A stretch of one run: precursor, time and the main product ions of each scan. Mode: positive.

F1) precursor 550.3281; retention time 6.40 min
m/z (Th): 532.3050,533.3087,548.2681,492.3203,493.3100,514.2925,534.3054,330.1756,530.2608,147.1175,398.2749,515.2949,397.2585,265.1778,145.1012,523.2953,339.2677,522.2985,506.3332,417.2526,159.1189,533.2468,176.0349,298.2590,177.1264,504.2769,229.1922,535.3148
intensity: 100,36,13,10,8,6,5,4,4,4,4,4,4,3,3,3,3,3,3,3,3,3,3,3,2,2,2,2

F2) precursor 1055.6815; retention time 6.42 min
m/z (Th): 492.3111,510.3218,493.3142,528.3325,511.3242,529.3351,339.2685,494.3173,340.2724,321.2585,512.3305,530.3370,382.2032
intensity: 100,33,31,26,10,9,8,5,3,2,2,1,1

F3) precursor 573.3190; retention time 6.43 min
m/z (Th): 313.2740,314.2766,155.0094,98.9831,261.0356,239.2364,173.0210,335.0747,109.1009,315.2818,257.2495,393.2406,95.0843,123.1164,317.0614
intensity: 100,25,15,4,4,4,3,3,2,2,2,1,1,1,1

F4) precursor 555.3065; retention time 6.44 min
m/z (Th): 155.0100,313.2740,98.9835,239.2364,95.0842,314.2785,552.3256,156.0152,255.2060,492.3125,109.1010,161.1298,553.3299,185.1290,317.0690,231.1719,221.2207,240.2472,546.2276,315.2793,545.2389,165.1645,393.1736,153.0413,509.2206,241.1952,339.2607,109.0268
intensity: 100,27,15,8,5,5,4,3,3,3,3,2,2,2,2,2,2,2,2,2,2,1,1,1,1,1,1,1

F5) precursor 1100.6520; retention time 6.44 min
m/z (Th): 492.3108,313.2740,493.3159,510.3198,314.2772,555.2911,339.2680,572.2964,528.3315,393.2393,573.3039,537.2829,155.0085,511.3228,494.3235,401.2948,321.2592,335.0744,340.2689,239.2346,556.3005,317.0636,508.3011,236.0903,529.3271,215.1792,315.2802,410.2422
intensity: 100,88,33,17,16,16,14,13,7,7,6,6,5,5,5,4,4,4,4,3,3,3,3,3,3,2,2,2

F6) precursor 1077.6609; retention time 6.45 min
m/z (Th): 550.3135,551.3164,548.2999,549.2989,552.3171,492.3182,595.2825,532.3031,141.0570
intensity: 100,34,11,6,6,2,1,1,1

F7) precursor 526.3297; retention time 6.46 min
m/z (Th): 492.3116,339.2662,236.0923,215.1783,337.2531,321.2588,229.1586,211.1480,493.3156,136.0383,201.1628,154.0491,161.1323,213.1640,187.1485,147.1161,218.0814,243.1744,229.1924,295.2442,159.1173,355.2651,175.1481,149.1321,243.2113,203.1437,135.1159,185.1314
intensity: 100,65,62,35,34,30,27,27,25,24,22,21,21,19,19,18,17,17,16,16,15,14,14,14,14,13,13,13

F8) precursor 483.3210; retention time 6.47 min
m/z (Th): 333.2437,184.0713,324.2877,334.2451,481.3053,187.1490,305.1421,335.2520,191.1766,325.2942,109.1032,151.0729,150.1360,105.0707,315.2259,205.1238,183.0937,385.2169
intensity: 100,67,26,23,22,18,15,15,14,14,14,14,13,13,13,12,11,11

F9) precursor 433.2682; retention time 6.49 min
m/z (Th): 431.2420,331.2232,375.2485,373.2341,329.2149,85.0274,376.2650,256.2181,122.1027,185.1292,289.2160,173.0953,211.0549,355.2227,189.1665,131.0877,96.0918,150.1024,140.0752,148.1199,225.1633,200.1497
intensity: 100,76,31,25,19,17,16,16,15,15,15,15,14,14,14,14,14,14,13,13,13,13

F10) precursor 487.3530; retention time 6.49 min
m/z (Th): 233.1535,187.1476,191.1794,219.1351,196.0598,173.1340,261.1839,472.3034,234.1581,161.1323,372.2607,484.3098,135.1129,215.1810,145.1011,147.1186,189.1645,419.1739,192.1865,107.0851,121.0987,231.1376,91.0530,220.1420,105.0670,165.0921,178.0454,203.1718
intensity: 100,46,40,33,33,32,22,18,15,15,14,14,13,12,11,10,10,10,8,8,8,8,7,7,7,7,7,7

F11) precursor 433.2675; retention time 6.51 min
m/z (Th): 431.2420,329.2104,331.2226,373.2349,355.2337,264.2767,330.2074,161.1335,137.0929,273.2279,213.1623,271.2064,125.0173,231.1771,255.2106,331.1136,156.0863,165.0913,105.0723,375.2493,117.0637,135.1148,372.2302,374.2361,145.0482,196.1166,85.0252,130.0888
intensity: 100,33,33,26,22,18,15,14,14,13,12,12,10,10,10,9,9,9,9,9,9,9,9,9,8,8,8,8

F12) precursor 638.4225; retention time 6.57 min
m/z (Th): 134.0582,152.0706,135.0600,205.1582,231.1363,153.0716,457.3242,213.1294,451.3229,106.0665,231.1705,469.3319,487.3452,177.1604,316.9912,161.0969,429.3055,159.1133,187.1110,356.1184,144.1054,189.1261,381.3221,161.1311,265.1902,410.3120,245.1615,187.1429
intensity: 100,97,11,7,7,6,4,4,4,4,4,3,3,3,3,3,3,3,3,3,2,2,2,2,2,2,2,2

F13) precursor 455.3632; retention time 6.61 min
m/z (Th): 155.0090,219.1751,205.1615,191.1778,161.1310,189.1642,201.1652,109.0995,187.1476,98.9822,121.0995,203.1805,205.1965,133.0992,175.1461,147.1166,173.1307,135.1181,119.0814,177.1667,145.1009,105.0687,149.1322,163.1465,188.1535,159.1158,107.0813,206.1606
intensity: 100,81,58,58,56,54,52,47,43,41,37,36,30,28,28,26,25,24,24,24,23,22,22,21,19,19,18,17

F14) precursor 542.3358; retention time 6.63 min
m/z (Th): 483.2488,104.1062,484.2526,146.9810,337.2750,485.2548,338.2804,439.2212,184.0708,105.1100,502.3290,473.1967,86.0956,337.2075,359.2579,240.1009,216.9784,95.0844
intensity: 100,31,26,21,15,5,3,3,3,3,3,2,2,2,2,1,1,1

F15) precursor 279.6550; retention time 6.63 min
m/z (Th): 184.0743,216.9788,190.9640,104.1053,124.9986,172.9514,198.9664,228.9790,136.9295,154.9414,149.0119,162.9454,192.9588,180.9575,112.9890,118.9195,131.0015,167.0222,244.0287,86.0927,163.0140,210.9660,91.0525,246.9877,146.9927,258.0441,98.9848,185.0763
intensity: 100,51,41,37,22,20,18,18,17,12,11,11,10,9,8,7,7,6,6,5,4,4,4,4,4,4,4,3

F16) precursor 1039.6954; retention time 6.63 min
m/z (Th): 520.3399,521.3441,184.0728,104.1062,502.3283,522.3461,542.3203,534.3571,185.0765,503.3362,258.1106,623.4424
intensity: 100,26,25,13,6,5,2,2,1,1,1,1

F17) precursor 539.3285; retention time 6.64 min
m/z (Th): 483.2473,104.1055,146.9807,337.2729,184.0740,502.3304,473.1982,337.2048,484.2502,86.0964,240.0972,503.3300,105.1074,319.1912,338.2105,474.2059,455.1852,502.2662,439.2311,338.2847,93.0682,163.0140,109.1010,190.9611,181.0270,135.1153,273.0080,216.9781
intensity: 100,44,20,17,9,9,8,7,5,4,4,3,3,2,2,2,2,2,2,2,2,2,2,1,1,1,1,1

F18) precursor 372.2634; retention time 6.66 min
m/z (Th): 123.0434,131.0483,137.0234,149.0587,175.0768,145.0654,107.0487,163.0762,177.1254,173.0592,250.2120,133.0630,161.0595,372.2596,171.0789,103.0547,124.0487,189.0903,95.0864,85.0270,201.0941,150.0603,147.0819,187.0762,247.9362,135.0801,157.0643,133.0986
intensity: 100,38,31,29,25,11,11,10,10,9,9,8,8,8,7,7,7,7,7,7,7,6,6,6,6,6,5,5

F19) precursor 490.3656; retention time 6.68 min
m/z (Th): 196.0601,85.0272,104.1061,178.0490,487.3452,95.0842,159.1147,91.0541,204.1270,145.1008,472.3058,160.0416,132.0985,337.2761,144.0981,105.1083,145.0476,473.3063,105.0717,419.1738,133.1003,147.1118,488.3471,328.2628,109.0991,140.0703,179.0538,93.0700
intensity: 100,73,66,37,32,29,25,24,22,22,22,19,19,17,17,14,13,13,13,13,13,12,12,12,12,11,11,11

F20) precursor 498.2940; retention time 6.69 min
m/z (Th): 313.2731,314.2778,155.0092,144.0782,326.2672,173.0191,379.3131,239.2394,98.9824,106.0514,327.2709,95.0856,280.2618,165.0877,337.2750,315.2806,313.2162,480.3450,201.1648,142.0891,325.2695,145.0815,336.2906,479.2535,257.2443,109.1016,393.2380,437.8086
intensity: 100,33,16,15,13,10,7,7,6,5,4,4,4,4,4,4,3,3,3,3,3,3,3,2,2,2,2,2

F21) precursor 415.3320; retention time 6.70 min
m/z (Th): 177.0901,163.0766,191.1069,137.0594,95.0834,178.0932,205.1205,177.1266,109.0997,161.1311,135.0797,187.1462,192.1091,164.0784,149.1332,161.0916,138.0668,175.0722,119.0822,191.1436,105.0676,189.1602,194.1577,121.0634,147.1180,201.1626,313.2090,151.0774
intensity: 100,57,50,35,14,13,12,12,11,11,11,11,11,10,9,8,8,8,7,7,7,6,6,6,6,6,6,6

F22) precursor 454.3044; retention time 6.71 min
m/z (Th): 313.2741,155.0094,201.1627,314.2748,187.1488,98.9843,191.1773,135.1165,257.2459,168.1131,239.2396,189.1663,215.1739,175.1115,203.1803,133.0993,147.1150,173.1334,149.1310,214.1173,229.0441,247.1667,175.1489,107.0832,109.1006,95.0831,282.2818,123.1166
intensity: 100,46,23,21,19,16,11,9,9,8,7,7,7,6,6,6,6,5,5,5,5,5,5,5,4,4,4,4

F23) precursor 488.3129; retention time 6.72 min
m/z (Th): 196.0609,178.0494,472.3129,328.2694,470.2912,452.2966,134.0595,473.2964,179.0509,121.0480,159.1176,197.0655,175.1439,160.0373,109.0998,224.0585,485.3712,180.0688,370.2389,246.0723,471.2908,222.0768,486.2451,264.0969,201.0706,173.1268,354.2426,134.9938
intensity: 100,37,27,16,12,10,10,9,9,9,9,9,8,8,8,7,7,7,7,7,7,6,6,6,6,6,6,6

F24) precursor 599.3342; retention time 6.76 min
m/z (Th): 339.2889,340.2922,155.0111,265.2530,98.9836,261.0356,335.0768,173.0169,341.2957,247.2400,121.1007,109.0977,123.1155,97.1011,135.1167,266.2533,111.1154,109.0288,149.1276,581.3622,137.1318,220.0960,476.2989,189.1655,125.0921,135.0766,419.2587,203.1804
intensity: 100,21,19,9,5,5,4,3,3,3,2,2,2,2,2,2,1,1,1,1,1,1,1,1,1,1,1,1

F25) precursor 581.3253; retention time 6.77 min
m/z (Th): 155.0085,339.2875,98.9827,265.2574,247.2411,340.2877,121.0992,266.2528,135.1165,149.1338,165.0929,217.1202,107.0856,156.0098,427.3105,153.1255,317.0623,175.1527,163.1545,566.3655,546.3499,515.2916,559.3062,531.2945,419.2695,85.0873,243.0264,236.0975
intensity: 100,60,27,20,13,13,12,11,11,9,9,8,8,8,7,6,6,6,6,6,6,5,5,5,5,5,5,5

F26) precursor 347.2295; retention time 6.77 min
m/z (Th): 165.0920,206.1239,164.0829,257.1527,229.1235,166.0914,205.1118,137.0950,179.1055,245.1552,300.1985,347.2252,119.0824,193.1223,131.0885,299.2139,136.0876,97.0605,161.0929,188.0780,112.1009,151.0755,260.1137,217.1210,233.1550,129.0659
intensity: 100,12,10,10,9,9,9,9,8,8,7,6,5,5,5,5,5,4,4,4,4,4,4,4,4,4

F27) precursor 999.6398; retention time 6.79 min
m/z (Th): 437.3062,191.1813,201.1642,203.1810,187.1488,235.1328,435.2878,391.3004,481.2957,455.3129,439.3193,189.1623,163.1461,411.3261,453.3034,419.2959,207.1369,409.3117,173.1333,203.1460,191.1414,177.1616,185.1320,247.1726,454.3058,407.2937,482.3000,451.2881
intensity: 100,79,67,65,63,61,50,44,42,36,33,30,28,28,27,27,26,25,24,23,20,20,19,17,17,17,17,17

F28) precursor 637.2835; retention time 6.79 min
m/z (Th): 475.2125,476.2173,457.2000,595.2558,475.1145,493.2162,228.9743,335.0110,190.9652,316.9920,494.2370,419.1823,246.9838,258.0980,265.1050,126.0215,477.2424,343.2170,356.1097,210.9732,109.1052,98.0207,391.0359,180.0992,209.0839
intensity: 100,39,19,12,10,10,10,9,8,7,7,7,7,7,6,6,6,6,6,6,6,5,5,5,5

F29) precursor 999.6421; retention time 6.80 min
m/z (Th): 437.3068,235.1343,201.1633,187.1477,481.2933,391.2990,191.1795,203.1795,438.3065,453.3012,455.3162,435.2924,189.1632,409.3092,439.3198,247.1704,191.1435,419.2961,185.1314,392.3025,173.1323,175.1452,188.1523,203.1434,236.1355,436.2935,482.2967,471.3120
intensity: 100,78,56,50,49,45,39,37,36,33,32,29,26,25,24,21,20,18,15,14,14,13,13,13,13,13,12,12

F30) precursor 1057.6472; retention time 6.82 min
m/z (Th): 539.2952,187.1481,155.0749,423.2836,541.3079,185.1278,339.2853,1055.1185,173.0865,496.3367,540.3063,381.1223,411.3252,502.2082
intensity: 100,91,76,73,57,53,51,45,41,40,39,38,37,37

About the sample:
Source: Homo sapiens and Solanum lycopersicum mixture
MS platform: maXis
Sample: material: mixture of human serum (NIST SRM 1950), human fecal extracts and tomato seedling extract; serum percent: 0; extract: 70/30 methanol/water, SPE Oasis HLB
Data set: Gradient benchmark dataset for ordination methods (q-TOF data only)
